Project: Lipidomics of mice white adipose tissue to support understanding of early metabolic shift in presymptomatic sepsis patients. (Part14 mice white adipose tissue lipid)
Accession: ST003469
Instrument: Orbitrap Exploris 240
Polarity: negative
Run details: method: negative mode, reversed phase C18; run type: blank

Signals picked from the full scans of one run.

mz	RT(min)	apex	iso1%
295.043	11.54	3.2e4	-
293.179	11.55	3.0e4	-
587.836	11.57	2.9e4	-
577.085	11.57	2.7e4	-
589.833	11.58	2.4e4	-
503.066	11.59	2.9e4	-
661.997	11.59	2.6e4	-
223.848	11.59	2.4e4	-
436.816	11.59	2.4e4	-
258.916	11.60	2.4e4	-
808.038	11.61	3.0e4	-
441.892	11.62	2.6e4	-
734.019	11.62	2.4e4	-
508.817	11.64	2.4e4	-
504.804	11.64	2.3e4	-
234.761	11.65	5.2e4	-
462.879	11.65	2.5e4	-
655.822	11.67	2.3e4	-
466.161	11.68	2.4e4	-
634.822	11.68	2.4e4	-
355.855	11.68	2.3e4	-
281.854	11.69	2.6e4	-
243.956	11.69	2.5e4	-
290.934	11.70	3.9e4	-
671.797	11.70	3.1e4	-
686.773	11.70	3.1e4	-
492.831	11.70	3.0e4	-
448.100	11.70	2.8e4	-
304.925	11.70	2.6e4	-
255.770	11.71	3.1e4	-
706.760	11.72	2.8e4	-
556.815	11.73	2.4e4	-
508.122	11.75	3.2e4	-
436.877	11.75	2.5e4	-
291.884	11.76	4.0e4	-
278.828	11.76	3.6e4	-
213.870	11.77	4.4e4	-
371.840	11.77	2.5e4	-
577.084	11.78	3.2e4	-
248.849	11.79	2.9e4	-
